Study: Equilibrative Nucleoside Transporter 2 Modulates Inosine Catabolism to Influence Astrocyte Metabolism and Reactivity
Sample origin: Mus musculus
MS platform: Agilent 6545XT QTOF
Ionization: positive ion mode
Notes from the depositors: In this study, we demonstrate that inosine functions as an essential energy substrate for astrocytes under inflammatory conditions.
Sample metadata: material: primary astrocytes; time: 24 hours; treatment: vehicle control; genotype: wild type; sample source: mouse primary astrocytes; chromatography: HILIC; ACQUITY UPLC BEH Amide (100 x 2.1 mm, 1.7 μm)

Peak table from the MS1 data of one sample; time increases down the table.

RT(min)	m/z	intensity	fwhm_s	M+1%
0.11	118.122	2.2e2	3	-
0.12	195.138	3.0e2	4	-
0.13	195.122	3.3e2	4	-
0.15	123.116	3.2e2	3	-
0.16	74.096	4.5e2	4	-
0.16	112.095	3.8e2	17	-
0.16	109.064	3.3e2	8	-
0.17	153.138	3.3e2	9	-
0.19	123.055	3.2e2	3	-
0.19	109.101	2.7e2	4	-
0.20	137.097	3.5e2	3	-
0.20	157.975	3.4e2	5	-
0.20	139.094	3.4e2	4	-
0.21	393.285	3.5e2	13	-
0.21	153.091	3.4e2	5	-
0.30	79.054	2.8e2	6	-
0.31	119.087	2.5e2	8	-
0.33	290.883	4.0e2	28	-
0.35	74.096	3.5e2	4	-
0.35	122.096	2.9e2	5	-
0.37	139.050	3.6e2	8	-
0.37	146.925	2.8e2	5	-
0.38	183.102	3.1e2	7	-
0.39	143.117	3.5e2	8	-
0.40	139.094	3.0e2	11	-
0.42	122.096	3.4e2	3	-
0.42	266.865	3.4e2	15	-
0.44	153.138	3.3e2	9	-
0.46	123.055	3.0e2	3	-
0.47	75.091	3.9e2	12	-
0.52	195.137	2.4e2	3	-
0.53	122.096	3.3e2	2	-
0.54	153.091	2.9e2	10	-
0.55	126.021	3.1e2	7	-
0.57	142.035	4.6e2	43	-
0.57	247.003	4.1e2	3	-
0.57	85.910	3.5e2	21	-
0.57	183.101	3.2e2	3	-
0.58	119.088	3.2e2	8	-
0.58	153.138	2.8e2	4	-
0.61	74.096	3.9e2	19	-
0.66	139.050	3.2e2	5	-
0.66	82.065	2.7e2	4	-
0.66	139.094	3.6e2	12	-
0.67	117.110	4.3e2	15	-
0.67	126.021	3.6e2	6	-
0.70	290.882	3.7e2	9	-
0.71	112.095	3.7e2	20	-
0.71	195.122	2.9e2	10	-
0.72	247.003	2.8e2	7	-
0.73	153.138	3.5e2	6	-
0.76	122.096	3.8e2	6	-
0.78	75.092	4.4e2	11	-
0.78	157.975	3.1e2	19	-
0.80	125.071	4.1e2	17	-
0.80	195.138	3.3e2	8	-
0.81	752.402	8.9e2	2	-
0.81	727.382	7.6e2	2	-
0.81	628.192	6.3e2	3	-
0.81	629.192	4.2e2	2	-
0.81	153.091	3.2e2	3	-
0.81	98.073	3.0e2	3	-
0.82	297.082	1.5e3	3	-
0.82	97.065	1.1e3	13	-
0.82	686.355	1.1e3	2	-
0.82	95.086	1.1e3	2	-
0.82	228.195	9.2e2	2	-
0.82	167.054	7.8e2	2	-
0.82	480.156	7.6e2	2	-
0.82	207.031	7.5e2	2	-
0.82	149.045	7.4e2	2	-
0.82	281.050	7.0e2	3	-
0.82	226.179	6.1e2	2	-
0.82	445.118	6.0e2	2	-
0.82	149.023	4.8e2	15	-
0.82	169.085	4.5e2	30	-
0.82	355.068	4.2e2	2	-
0.82	79.054	3.0e2	4	-
0.83	355.282	9.7e2	2	-
0.83	352.320	7.7e2	2	-
0.83	77.038	5.2e2	8	-
0.83	292.201	5.1e2	2	-
0.84	91.054	1.1e3	3	-
0.84	392.253	5.5e2	2	-
0.84	397.200	4.7e2	2	-
0.85	719.928	1.0e3	8	-
0.85	604.943	8.4e2	8	-
0.85	489.957	7.6e2	8	-
0.85	372.975	7.2e2	8	-
0.85	725.920	7.0e2	8	-
0.85	955.889	6.4e2	7	-
0.85	295.117	5.5e2	2	-
0.85	836.909	3.2e2	5	-
0.85	602.945	5.3e2	11	-
0.85	606.940	4.8e2	10	-
0.85	959.883	4.3e2	7	-
0.85	142.122	4.2e2	2	-
0.85	1191.850	3.1e2	5	-
0.86	387.192	1.2e3	3	-
0.86	485.963	1.1e3	9	-
0.86	957.887	8.3e2	7	-
0.86	1074.868	7.9e2	7	-
0.86	1076.865	5.5e2	7	-
0.87	1072.871	6.2e2	7	-
0.88	253.995	6.6e2	6	-
0.90	838.907	7.1e2	7	-
0.90	842.902	3.4e2	6	-
0.91	840.905	7.2e2	8	-
0.91	142.035	6.1e2	7	-
0.92	245.136	8.1e2	2	-
0.92	103.075	7.1e2	2	-
0.92	246.242	6.1e2	2	-
0.93	432.278	1.4e3	2	-
0.93	59.049	1.4e3	2	-
0.93	388.253	1.3e3	3	-
0.93	251.998	1.1e3	9	-
0.93	476.304	9.4e2	2	-
0.93	218.210	8.0e2	2	-
0.93	520.330	7.9e2	2	-
0.93	251.184	6.5e2	2	-
0.93	196.168	4.0e2	5	-
0.93	393.208	4.0e2	2	-
0.93	122.096	3.3e2	7	-
0.94	344.226	1.1e3	5	-
0.94	327.200	8.2e2	4	-
0.94	349.182	7.2e2	3	-
0.95	305.156	1.0e3	5	-
0.95	158.996	6.7e2	4	-
0.95	126.021	4.4e2	2	-
0.95	109.075	3.3e2	3	-
0.95	101.008	1.0e3	5	-
0.95	104.106	5.9e2	27	-
0.95	434.311	5.8e2	8	-
0.95	138.910	5.4e2	8	-
0.95	726.880	5.3e2	19	-
0.95	179.937	5.3e2	7	-
0.96	143.018	9.8e2	4	-
0.96	163.959	5.3e2	9	-
0.96	375.934	4.0e2	20	-
0.96	124.076	3.6e2	3	-
0.96	165.956	3.3e2	3	-
0.96	490.919	3.2e2	4	-
0.96	118.122	3.0e2	6	-
0.97	261.130	1.3e3	7	-
0.97	152.070	6.1e2	16	-
0.97	728.877	4.9e2	18	-
0.97	144.016	3.7e2	4	-
0.98	194.117	1.3e3	10	-
0.98	141.109	1.0e3	5	-
0.98	222.112	4.6e2	13	-
0.98	492.915	3.2e2	7	-
0.98	724.883	3.1e2	12	-
0.99	175.152	4.7e2	13	-
0.99	99.971	4.4e2	4	-
0.99	373.936	4.4e2	19	-
0.99	158.165	4.1e2	7	-
0.99	474.265	3.7e2	7	-
1.00	215.223	1.2e3	8	-
1.01	72.080	3.1e2	4	-
1.02	203.222	7.9e2	6	-
1.02	146.164	5.1e2	9	-
1.02	141.138	3.8e2	4	-
1.02	177.112	2.8e2	4	-
1.03	473.263	9.7e2	10	-
1.03	129.138	6.1e2	9	-
1.03	95.060	3.5e2	10	-
1.05	80.050	3.0e2	4	-
1.05	155.945	2.7e2	4	-
1.05	402.070	2.8e2	4	-
1.08	105.953	6.4e2	19	-
1.08	109.076	2.9e2	4	-
1.11	139.087	8.2e2	4	-
1.11	202.179	7.8e2	14	-
1.11	96.068	4.0e2	4	-
1.11	177.112	3.8e2	3	-
1.12	133.086	1.2e3	4	-
1.12	100.112	8.6e2	5	-
1.12	257.970	4.9e2	12	-
1.12	300.201	4.7e2	4	-
1.12	87.044	3.9e2	9	-
1.12	143.082	3.6e2	2	-
1.12	213.032	3.3e2	3	-
1.13	286.997	1.1e3	4	-
1.13	157.096	1.1e3	2	-
1.13	261.035	3.3e2	9	-
1.14	386.083	8.0e2	5	-
1.14	402.070	5.1e2	3	-
1.14	226.180	3.6e2	3	-
1.15	227.223	1.1e3	15	-
1.15	158.165	3.8e2	4	-
1.17	251.981	3.9e2	6	-
1.17	314.062	2.6e2	4	-
1.18	425.361	3.5e2	5	-
1.19	213.103	3.6e2	4	-
1.20	427.376	5.4e2	45	-
1.21	165.090	4.8e2	4	-
1.22	101.060	9.4e2	45	-
1.22	139.971	7.3e2	9	-
1.22	137.096	7.2e2	3	-
1.22	267.157	4.2e2	6	-
1.22	193.121	3.8e2	19	-
1.22	177.002	3.4e2	3	-
1.22	193.143	2.9e2	4	-
1.23	155.945	1.0e3	5	-
1.23	139.075	9.7e2	8	-
1.23	55.989	5.3e2	5	-
1.23	239.127	3.7e2	6	-
1.23	142.091	3.4e2	3	-
1.23	158.145	3.2e2	4	-
1.24	95.086	1.3e3	8	-
1.24	102.127	1.0e3	5	-
1.24	161.107	4.8e2	4	-
1.24	101.040	4.7e2	3	-
1.24	166.060	4.1e2	7	-
1.24	157.943	3.5e2	5	-
1.24	237.147	2.8e2	4	-
1.25	212.143	9.9e2	5	-
1.25	159.059	8.4e2	5	-
1.25	109.101	7.9e2	14	-
1.25	317.173	5.1e2	3	-
1.25	277.179	4.2e2	3	-
1.25	227.156	3.5e2	3	-
1.25	209.116	3.2e2	5	-
1.25	79.054	1.2e3	5	-
1.25	178.158	1.2e3	5	-
1.25	111.080	9.5e2	4	-
1.25	84.003	9.3e2	5	-
1.25	226.158	6.7e2	5	-
1.25	176.875	6.7e2	5	-
1.25	55.054	6.4e2	9	-
1.25	88.112	6.3e2	4	-
1.25	374.944	6.1e2	4	-
1.25	90.091	4.0e2	4	-
1.25	197.118	4.0e2	5	-
1.25	224.200	3.9e2	4	-
1.25	147.092	3.2e2	2	-
1.26	152.107	1.5e3	4	-
1.26	461.042	1.3e3	3	-
1.26	81.070	1.3e3	7	-
1.26	113.060	1.0e3	14	-
1.26	83.049	1.0e3	6	-
1.26	141.091	8.2e2	11	-
1.26	346.124	5.6e2	3	-
1.26	182.153	5.6e2	4	-
1.26	483.023	5.5e2	3	-
1.26	124.111	5.3e2	4	-
1.26	203.975	4.6e2	12	-
1.26	70.995	4.0e2	5	-
1.26	248.052	3.9e2	4	-
1.26	240.196	3.6e2	3	-
1.26	184.132	3.5e2	3	-
1.26	204.138	3.4e2	4	-
1.26	295.151	3.2e2	4	-
1.26	214.144	3.1e2	2	-
1.27	77.038	1.5e3	5	-
1.27	154.123	1.4e3	4	-
1.27	372.139	1.4e3	3	20
1.27	120.081	1.3e3	4	-
1.27	102.091	1.2e3	5	-
1.27	106.065	1.2e3	4	-
1.27	121.101	1.1e3	7	-
1.27	198.149	1.1e3	3	-
1.27	134.096	8.8e2	4	-
1.27	288.288	8.2e2	7	-
1.27	390.918	5.9e2	3	-
1.27	329.156	5.8e2	5	-
1.27	100.952	5.3e2	8	-
1.27	180.101	4.4e2	9	-
1.27	172.111	4.4e2	3	-
1.27	126.091	3.9e2	6	-
1.27	166.122	3.9e2	4	-
1.27	95.024	3.4e2	2	-
1.28	99.044	1.1e3	12	-
1.28	170.117	1.1e3	4	-
1.28	128.106	1.1e3	3	-
1.28	115.076	1.0e3	15	-
1.28	167.107	1.0e3	9	-
1.28	169.085	9.1e2	8	-
1.28	140.106	6.3e2	4	-
1.28	93.070	5.9e2	37	-
1.28	131.070	5.1e2	7	-
1.28	168.137	4.7e2	4	-
1.28	180.138	4.7e2	4	-
1.28	208.169	4.2e2	3	-
1.28	211.133	4.0e2	15	-
1.28	238.180	3.8e2	4	-
1.28	186.112	3.7e2	2	-
1.28	210.185	2.5e2	3	-
1.29	95.060	1.1e3	3	-
1.29	198.122	1.1e3	3	-
1.29	309.155	1.0e3	2	-
1.29	197.074	9.8e2	2	-
1.29	249.135	9.1e2	2	-
1.29	169.133	8.9e2	2	-
1.29	265.131	8.7e2	2	-
1.29	114.091	7.4e2	14	-
1.29	96.044	6.3e2	5	-
1.29	226.143	5.7e2	3	-
1.29	94.065	5.2e2	5	-
1.29	112.076	5.0e2	13	-
1.29	230.150	4.4e2	2	-
1.29	135.117	2.9e2	4	-
1.30	197.968	1.5e3	1	-
1.30	103.086	1.4e3	34	-
1.30	255.954	1.4e3	2	-
1.30	648.377	1.4e3	1	-
1.30	115.056	1.4e3	2	-
1.30	329.007	1.2e3	2	-
1.30	159.082	1.2e3	2	-
1.30	82.029	1.1e3	2	-
1.30	343.295	9.4e2	2	-
1.30	524.272	9.3e2	2	-
1.30	277.104	8.7e2	2	-
1.30	171.988	8.1e2	2	-
1.30	214.154	7.8e2	6	-
1.30	283.949	7.7e2	2	-
1.30	78.034	7.4e2	2	-
1.30	87.044	7.1e2	3	-
1.30	168.065	6.5e2	2	-
1.30	146.060	5.7e2	2	-
1.30	98.060	5.4e2	30	-
1.30	98.006	4.9e2	6	-
1.30	251.981	4.9e2	36	-
1.30	113.107	4.6e2	2	-
1.30	251.128	3.1e2	3	-
1.30	140.071	1.4e3	1	-
1.30	171.149	1.1e3	2	-
1.30	459.027	1.1e3	2	-
1.30	528.113	9.9e2	2	-
1.30	114.056	8.4e2	7	-
1.30	310.221	7.7e2	2	-
1.30	127.086	6.4e2	2	-
1.30	427.984	6.0e2	2	-
1.31	163.042	1.4e3	2	-
1.31	145.032	8.9e2	2	-
1.31	182.190	8.4e2	3	-
1.31	75.027	6.2e2	2	-
1.31	444.116	5.6e2	2	-
1.31	548.345	4.0e2	2	-
1.32	475.323	7.5e2	2	-
1.32	290.930	5.8e2	2	-
1.32	636.396	4.7e2	2	-
1.32	137.097	3.9e2	6	-
1.32	184.005	3.6e2	2	-
1.33	285.097	8.2e2	4	-
1.33	79.021	3.5e2	2	-
1.33	307.267	2.4e2	2	-
1.34	226.101	8.7e2	3	-
1.34	267.145	5.8e2	3	-
1.34	165.101	3.5e2	4	-
1.34	241.002	3.3e2	9	-
1.35	201.102	1.3e3	36	-
1.35	103.955	1.0e3	8	-
1.35	316.284	5.8e2	2	-
1.35	184.144	5.0e2	5	-
1.35	146.081	5.6e2	6	-
1.35	247.113	4.6e2	5	-
1.35	110.059	4.4e2	29	-
1.35	199.053	3.1e2	5	-
1.36	584.355	4.9e2	3	-
1.36	260.124	3.4e2	2	-
1.36	108.080	3.1e2	3	-
1.37	82.997	5.2e2	39	-
1.37	562.340	3.4e2	3	-
1.38	244.190	1.4e3	4	-
1.38	208.169	6.0e2	4	-
1.38	209.154	4.5e2	6	-
1.38	161.092	3.6e2	7	-
1.38	628.380	3.6e2	3	-
1.38	291.142	3.0e2	3	-
1.39	198.185	9.9e2	3	-
1.39	206.101	7.6e2	6	-
1.39	105.953	4.2e2	9	-
1.39	163.148	3.4e2	3	-
1.40	144.065	7.3e2	8	-
1.40	144.011	6.2e2	5	-
1.40	143.117	6.1e2	13	-
1.40	269.159	5.7e2	4	-
1.40	130.086	3.8e2	5	-
1.40	227.127	2.5e2	2	-
1.41	276.976	1.0e3	6	-
1.41	213.103	6.3e2	8	-
1.42	74.060	1.1e3	7	-
1.42	113.071	9.2e2	7	-
1.42	225.132	7.1e2	13	-
1.42	271.074	4.9e2	4	-
1.42	195.138	4.8e2	31	-
1.42	245.186	4.5e2	5	-
1.42	269.059	4.0e2	3	-
1.42	112.076	3.9e2	9	-
1.43	277.162	9.2e2	5	-
1.43	208.154	4.7e2	6	-
1.43	355.040	3.7e2	3	-
1.44	369.260	1.1e3	5	-
1.44	288.216	5.2e2	3	-
1.44	102.091	3.2e2	3	-
1.45	211.120	5.1e2	3	-
1.45	153.091	5.5e2	35	-
1.45	257.970	4.0e2	5	-
1.45	54.034	2.7e2	6	-
